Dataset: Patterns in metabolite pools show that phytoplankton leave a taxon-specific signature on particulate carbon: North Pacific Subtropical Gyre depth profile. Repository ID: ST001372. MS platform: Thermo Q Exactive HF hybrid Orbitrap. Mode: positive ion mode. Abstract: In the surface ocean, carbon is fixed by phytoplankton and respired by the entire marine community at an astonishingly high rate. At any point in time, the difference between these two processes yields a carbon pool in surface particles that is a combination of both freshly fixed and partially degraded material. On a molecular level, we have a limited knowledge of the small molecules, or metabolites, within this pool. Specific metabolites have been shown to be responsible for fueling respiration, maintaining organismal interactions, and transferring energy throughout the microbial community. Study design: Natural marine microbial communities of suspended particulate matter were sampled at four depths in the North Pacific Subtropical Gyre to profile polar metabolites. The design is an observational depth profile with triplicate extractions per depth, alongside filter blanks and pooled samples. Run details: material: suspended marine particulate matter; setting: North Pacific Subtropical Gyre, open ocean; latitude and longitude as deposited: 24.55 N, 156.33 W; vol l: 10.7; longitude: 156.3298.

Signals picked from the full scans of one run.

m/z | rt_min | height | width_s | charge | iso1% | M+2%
109.077 | 0.86 | 2.2e5 | 6 | - | - | -
236.998 | 0.86 | 2.0e5 | 3 | - | - | -
133.983 | 0.86 | 1.1e5 | 4 | - | - | -
194.041 | 0.86 | 1.1e5 | 3 | - | - | -
266.016 | 0.86 | 9.9e4 | 3 | - | - | -
286.942 | 0.86 | 8.4e4 | 2 | - | - | -
161.092 | 0.86 | 7.7e4 | 2 | - | - | -
298.880 | 0.86 | 7.4e4 | 3 | - | - | -
172.957 | 0.86 | 3.6e5 | 5 | - | - | -
126.990 | 0.86 | 1.1e5 | 5 | - | - | -
316.978 | 0.86 | 1.0e5 | 3 | - | - | -
226.992 | 0.86 | 8.2e4 | 2 | - | - | -
128.071 | 0.86 | 7.6e4 | 4 | - | - | -
391.109 | 0.86 | 7.5e4 | 1 | - | - | -
169.564 | 0.86 | 6.5e4 | 2 | - | - | -
215.016 | 0.87 | 3.7e5 | 3 | - | - | -
369.127 | 0.87 | 1.8e5 | 3 | - | - | -
168.102 | 0.87 | 1.3e5 | 5 | - | - | -
166.916 | 0.87 | 8.4e4 | 2 | - | - | -
169.067 | 0.87 | 7.8e4 | 3 | - | - | -
119.988 | 0.87 | 7.0e4 | 4 | - | - | -
135.077 | 0.87 | 8.8e4 | 2 | - | - | -
386.048 | 0.87 | 7.2e4 | 2 | - | - | -
448.351 | 0.87 | 6.2e4 | 2 | - | - | -
150.028 | 0.87 | 6.0e4 | 2 | - | - | -
168.088 | 0.88 | 2.9e5 | 2 | - | - | -
369.051 | 0.88 | 2.2e5 | 3 | - | - | -
159.011 | 0.88 | 1.9e5 | 4 | - | - | -
391.033 | 0.88 | 1.6e5 | 3 | - | - | -
226.053 | 0.88 | 1.4e5 | 12 | - | - | -
162.008 | 0.88 | 1.3e5 | 5 | - | - | -
147.031 | 0.88 | 1.3e5 | 12 | - | - | -
364.066 | 0.88 | 1.2e5 | 2 | - | - | -
174.025 | 0.88 | 1.1e5 | 2 | - | - | -
118.069 | 0.88 | 8.7e4 | 4 | - | - | -
279.160 | 0.88 | 8.0e4 | 3 | - | - | -
257.977 | 0.88 | 6.8e4 | 1 | - | - | -
152.017 | 0.88 | 5.7e4 | 2 | - | - | -
157.097 | 0.88 | 7.2e5 | 5 | - | - | -
144.605 | 0.88 | 3.9e5 | 2 | - | - | -
199.058 | 0.88 | 3.4e5 | 4 | - | - | -
195.025 | 0.88 | 3.4e5 | 3 | - | - | -
156.949 | 0.88 | 2.5e5 | 3 | - | - | -
123.055 | 0.88 | 2.2e5 | 5 | - | - | -
199.170 | 0.88 | 2.1e5 | 49 | - | - | -
148.028 | 0.88 | 1.4e5 | 9 | - | - | -
167.107 | 0.88 | 8.2e4 | 1 | - | - | -
270.929 | 0.88 | 7.1e4 | 2 | - | - | -
107.071 | 0.89 | 2.2e5 | 27 | - | - | -
207.069 | 0.89 | 2.1e5 | 2 | - | - | -
185.154 | 0.89 | 8.1e4 | 34 | - | - | -
150.078 | 0.89 | 4.4e5 | 2 | - | - | -
245.150 | 0.89 | 4.2e5 | 2 | - | - | -
105.004 | 0.89 | 3.3e5 | 3 | - | - | -
134.967 | 0.89 | 1.6e5 | 4 | - | - | -
109.102 | 0.89 | 1.3e5 | 13 | - | - | -
99.081 | 0.89 | 1.1e5 | 5 | - | - | -
248.051 | 0.89 | 9.1e4 | 3 | - | - | -
129.091 | 0.89 | 9.0e4 | 1 | - | - | -
143.107 | 0.89 | 8.6e4 | 3 | - | - | -
426.130 | 0.90 | 6.2e5 | 1 | 2 | 40 | -
268.079 | 0.90 | 6.1e5 | 2 | - | - | -
212.074 | 0.90 | 5.3e5 | 81 | 1 | 11 | -
228.098 | 0.90 | 4.6e5 | 1 | - | - | -
325.137 | 0.90 | 3.4e5 | 2 | - | - | -
172.088 | 0.90 | 3.2e5 | 2 | - | - | -
219.048 | 0.90 | 2.8e5 | 4 | - | - | -
154.077 | 0.90 | 2.6e5 | 2 | - | - | -
231.116 | 0.90 | 2.3e5 | 3 | - | - | -
182.136 | 0.90 | 2.1e5 | 7 | - | - | -
189.074 | 0.90 | 1.8e5 | 1 | - | - | -
173.045 | 0.90 | 1.3e5 | 3 | - | - | -
111.117 | 0.90 | 1.1e5 | 15 | - | - | -
290.061 | 0.90 | 9.6e4 | 1 | - | - | -
145.050 | 0.90 | 8.9e4 | 2 | - | - | -
146.093 | 0.90 | 8.5e4 | 2 | - | - | -
196.097 | 0.90 | 8.5e4 | 1 | - | - | -
91.055 | 0.90 | 8.3e4 | 3 | - | - | -
125.096 | 0.90 | 8.2e4 | 3 | - | - | -
161.096 | 0.90 | 7.8e4 | 2 | - | - | -
348.071 | 0.90 | 7.0e5 | 2 | - | - | -
102.128 | 0.90 | 5.8e5 | 1 | - | - | -
133.099 | 0.90 | 5.4e5 | 2 | - | - | -
271.129 | 0.90 | 4.2e5 | 2 | - | - | -
172.133 | 0.90 | 4.2e5 | 2 | - | - | -
370.053 | 0.90 | 3.7e5 | 2 | - | - | -
507.157 | 0.90 | 3.7e5 | 2 | - | - | -
851.266 | 0.90 | 3.3e5 | 1 | - | - | -
354.058 | 0.90 | 3.2e5 | 1 | - | - | -
189.076 | 0.90 | 2.5e5 | 1 | - | - | -
269.161 | 0.90 | 2.4e5 | 2 | - | - | -
222.656 | 0.90 | 2.4e5 | 3 | - | - | -
491.224 | 0.90 | 2.1e5 | 1 | - | - | -
101.060 | 0.90 | 1.8e5 | 3 | - | - | -
511.241 | 0.90 | 1.8e5 | 1 | - | - | -
434.119 | 0.90 | 1.6e5 | 1 | - | - | -
223.142 | 0.90 | 1.5e5 | 2 | - | - | -
201.627 | 0.90 | 1.4e5 | 2 | - | - | -
144.138 | 0.90 | 1.3e5 | 1 | - | - | -
238.148 | 0.90 | 1.2e5 | 2 | - | - | -
99.045 | 0.90 | 1.2e5 | 9 | - | - | -
244.130 | 0.90 | 1.1e5 | 1 | - | - | -
186.124 | 0.90 | 7.9e4 | 2 | - | - | -
182.068 | 0.91 | 7.2e5 | 1 | - | - | -
317.135 | 0.91 | 6.1e5 | 2 | - | - | -
345.046 | 0.91 | 4.7e5 | 1 | - | - | -
130.050 | 0.91 | 4.5e5 | 2 | - | - | -
180.124 | 0.91 | 3.9e5 | 2 | - | - | -
183.077 | 0.91 | 3.7e5 | 2 | - | - | -
208.635 | 0.91 | 3.5e5 | 2 | - | - | -
182.118 | 0.91 | 3.1e5 | 2 | - | - | -
588.183 | 0.91 | 3.1e5 | 1 | - | - | -
184.133 | 0.91 | 2.9e5 | 2 | - | - | -
305.121 | 0.91 | 2.7e5 | 1 | - | - | -
188.121 | 0.91 | 2.7e5 | 2 | - | - | -
367.028 | 0.91 | 2.7e5 | 1 | - | - | -
126.067 | 0.91 | 2.2e5 | 2 | - | - | -
669.210 | 0.91 | 2.2e5 | 1 | - | - | -
230.150 | 0.91 | 2.1e5 | 2 | - | - | -
216.645 | 0.91 | 2.0e5 | 2 | - | - | -
402.163 | 0.91 | 2.0e5 | 1 | - | - | -
194.632 | 0.91 | 1.8e5 | 3 | - | - | -
201.639 | 0.91 | 1.8e5 | 1 | - | - | -
331.234 | 0.91 | 1.7e5 | 2 | - | - | -
237.145 | 0.91 | 1.6e5 | 1 | - | - | -
223.640 | 0.91 | 1.6e5 | 3 | - | - | -
245.155 | 0.91 | 1.5e5 | 2 | - | - | -
209.637 | 0.91 | 1.4e5 | 1 | - | - | -
252.151 | 0.91 | 1.2e5 | 2 | - | - | -
244.166 | 0.91 | 1.0e5 | 4 | - | - | -
97.029 | 0.91 | 1.0e5 | 3 | - | - | -
233.643 | 0.91 | 9.4e4 | 2 | - | - | -
169.595 | 0.91 | 9.2e4 | 1 | - | - | -
345.225 | 0.91 | 7.9e4 | 2 | - | - | -
276.156 | 0.91 | 7.6e4 | 4 | - | - | -
180.136 | 0.91 | 4.9e5 | 2 | - | - | -
221.084 | 0.91 | 4.3e5 | 2 | - | - | -
258.145 | 0.91 | 3.9e5 | 2 | 1 | 25 | -
163.123 | 0.91 | 2.3e5 | 2 | - | - | -
137.059 | 0.91 | 1.9e5 | 2 | - | - | -
218.139 | 0.91 | 1.6e5 | 2 | - | - | -
244.153 | 0.91 | 1.2e5 | 3 | - | - | -
147.113 | 0.91 | 8.6e4 | 1 | - | - | -
195.129 | 0.92 | 2.4e5 | 3 | - | - | -
147.594 | 0.92 | 1.8e5 | 2 | - | - | -
247.129 | 0.92 | 1.7e5 | 3 | - | - | -
120.081 | 0.92 | 1.6e5 | 3 | - | - | -
750.236 | 0.92 | 1.4e5 | 1 | - | - | -
114.055 | 0.92 | 9.2e4 | 8 | - | - | -
237.637 | 0.92 | 3.0e5 | 2 | - | - | -
177.051 | 0.92 | 2.7e5 | 3 | - | - | -
209.127 | 0.92 | 1.7e5 | 3 | - | - | -
831.262 | 0.92 | 1.1e5 | 2 | - | - | -
225.645 | 0.92 | 1.1e5 | 3 | - | - | -
230.139 | 0.92 | 1.0e5 | 3 | - | - | -
184.619 | 0.92 | 9.5e4 | 2 | - | - | -
119.036 | 0.92 | 9.3e4 | 20 | - | - | -
153.041 | 0.93 | 6.3e5 | 1 | - | - | -
278.037 | 0.93 | 4.8e5 | 2 | - | - | -
196.155 | 0.93 | 4.1e5 | 2 | - | - | -
325.088 | 0.93 | 4.1e5 | 1 | - | - | -
260.161 | 0.93 | 3.8e5 | 3 | - | - | -
220.032 | 0.93 | 3.1e5 | 2 | - | - | -
190.013 | 0.93 | 2.5e5 | 2 | - | - | -
227.082 | 0.93 | 2.4e5 | 2 | - | - | -
319.064 | 0.93 | 2.4e5 | 2 | - | - | -
261.058 | 0.93 | 2.3e5 | 2 | - | - | -
189.053 | 0.93 | 2.3e5 | 2 | - | - | -
232.061 | 0.93 | 2.3e5 | 2 | - | - | -
270.958 | 0.93 | 2.1e5 | 2 | - | - | -
294.015 | 0.93 | 2.0e5 | 2 | - | - | -
135.030 | 0.93 | 2.0e5 | 2 | - | - | -
154.072 | 0.93 | 1.9e5 | 2 | - | - | -
107.550 | 0.93 | 1.8e5 | 1 | - | - | -
213.000 | 0.93 | 1.7e5 | 1 | - | - | -
280.674 | 0.93 | 1.3e5 | 3 | - | - | -
186.055 | 0.93 | 1.3e5 | 2 | - | - | -
175.036 | 0.93 | 1.1e5 | 1 | - | - | -
223.057 | 0.93 | 1.0e5 | 1 | - | - | -
245.635 | 0.93 | 1.0e5 | 2 | - | - | -
236.009 | 0.93 | 1.0e5 | 2 | - | - | -
200.121 | 0.93 | 1.0e5 | 2 | - | - | -
167.023 | 0.93 | 9.8e4 | 2 | - | - | -
158.964 | 0.93 | 6.6e4 | 4 | - | - | -
224.078 | 0.94 | 3.2e5 | 2 | - | - | -
175.053 | 0.94 | 2.6e5 | 2 | - | - | -
113.035 | 0.94 | 2.0e5 | 2 | - | - | -
313.052 | 0.94 | 1.9e5 | 2 | - | - | -
156.984 | 0.94 | 1.4e5 | 14 | - | - | -
189.005 | 0.94 | 1.4e5 | 2 | - | - | -
325.018 | 0.94 | 1.4e5 | 1 | - | - | -
127.051 | 0.94 | 9.0e4 | 2 | - | - | -
126.990 | 0.94 | 7.3e4 | 20 | - | - | -
208.100 | 0.94 | 7.4e5 | 2 | - | - | -
252.163 | 0.94 | 1.8e5 | 2 | - | - | -
192.105 | 0.94 | 1.8e5 | 2 | - | - | -
149.027 | 0.94 | 1.6e5 | 2 | - | - | -
217.155 | 0.94 | 1.4e5 | 5 | - | - | -
175.949 | 0.94 | 8.9e4 | 18 | - | - | -
186.028 | 0.94 | 8.0e4 | 13 | - | - | -
